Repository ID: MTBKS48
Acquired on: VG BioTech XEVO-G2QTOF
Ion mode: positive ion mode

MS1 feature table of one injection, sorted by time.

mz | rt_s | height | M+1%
496.251 | 767 | 4.0e2 | -
289.894 | 767 | 3.7e2 | -
154.967 | 767 | 9.0e2 | -
196.996 | 767 | 5.1e2 | -
252.868 | 767 | 4.8e2 | -
306.894 | 767 | 3.9e2 | -
180.003 | 767 | 9.2e2 | -
117.960 | 767 | 5.7e2 | -
781.552 | 767 | 4.4e2 | -
160.984 | 767 | 3.7e2 | -
337.172 | 767 | 3.5e2 | -
313.906 | 767 | 6.3e2 | -
780.566 | 767 | 8.2e2 | -
127.967 | 767 | 5.3e2 | -
284.911 | 767 | 4.2e2 | -
780.541 | 767 | 3.9e2 | -
782.563 | 768 | 5.0e2 | -
116.070 | 768 | 4.8e2 | -
256.923 | 768 | 4.1e2 | -
126.972 | 768 | 1.0e3 | -
165.985 | 768 | 9.5e2 | -
183.964 | 768 | 4.2e2 | -
140.955 | 768 | 5.3e2 | -
108.961 | 768 | 3.7e2 | -
241.885 | 768 | 4.9e2 | -
149.989 | 768 | 7.5e2 | -
183.986 | 768 | 3.6e2 | -
115.963 | 768 | 6.3e2 | -
115.965 | 769 | 4.1e2 | -
158.984 | 769 | 4.5e2 | -
125.969 | 769 | 3.8e2 | -
179.992 | 769 | 4.4e2 | -
201.977 | 769 | 4.5e2 | -
143.960 | 769 | 4.3e2 | -
116.072 | 769 | 3.5e2 | -
167.999 | 770 | 9.4e2 | -
254.915 | 770 | 4.5e2 | -
171.997 | 770 | 4.0e2 | -
127.973 | 770 | 4.3e2 | -
183.962 | 770 | 3.8e2 | -
224.989 | 770 | 3.6e2 | -
110.523 | 770 | 5.1e2 | -
299.891 | 770 | 3.6e2 | -
201.974 | 770 | 5.0e2 | -
115.968 | 770 | 4.0e2 | -
282.908 | 770 | 6.5e2 | -
149.991 | 770 | 5.3e2 | -
149.987 | 771 | 5.0e2 | -
97.970 | 771 | 3.6e2 | -
300.897 | 771 | 4.5e2 | -
110.521 | 771 | 6.4e2 | -
125.966 | 771 | 3.9e2 | -
180.990 | 771 | 3.6e2 | -
179.993 | 771 | 3.8e2 | -
137.987 | 771 | 4.4e2 | -
199.986 | 772 | 4.6e2 | -
180.994 | 772 | 4.1e2 | -
140.999 | 772 | 5.4e2 | -
183.987 | 772 | 4.5e2 | -
174.955 | 772 | 3.6e2 | -
138.994 | 772 | 5.3e2 | -
110.523 | 772 | 5.0e2 | -
300.891 | 772 | 5.1e2 | -
89.507 | 772 | 1.0e3 | -
172.956 | 772 | 8.9e2 | -
284.906 | 772 | 4.1e2 | -
174.958 | 772 | 3.8e2 | -
201.976 | 772 | 5.9e2 | -
111.984 | 772 | 5.4e2 | -
152.993 | 772 | 4.0e2 | -
242.983 | 773 | 4.1e2 | -
341.809 | 773 | 9.6e2 | -
353.834 | 773 | 8.2e2 | -
354.846 | 773 | 4.5e2 | -
284.910 | 773 | 8.0e2 | -
242.890 | 773 | 6.5e2 | -
249.913 | 773 | 3.9e2 | -
199.974 | 773 | 5.7e2 | -
259.891 | 773 | 4.0e2 | -
255.918 | 773 | 7.0e2 | -
259.886 | 773 | 4.1e2 | -
137.967 | 773 | 3.5e2 | -
274.862 | 774 | 3.6e2 | -
313.814 | 774 | 7.4e2 | -
89.505 | 774 | 4.9e2 | -
283.911 | 774 | 9.0e2 | -
256.914 | 774 | 7.5e2 | -
280.914 | 774 | 4.7e2 | 21
167.981 | 774 | 4.4e2 | -
313.809 | 774 | 5.5e2 | -
355.838 | 774 | 3.5e2 | -
243.884 | 774 | 4.7e2 | -
149.988 | 774 | 3.9e2 | -
214.892 | 774 | 3.9e2 | -
239.889 | 774 | 5.5e2 | -
342.809 | 774 | 4.5e2 | -
184.985 | 775 | 1.0e3 | -
159.962 | 775 | 6.0e2 | -
274.857 | 775 | 5.4e2 | -
280.916 | 775 | 3.9e2 | -
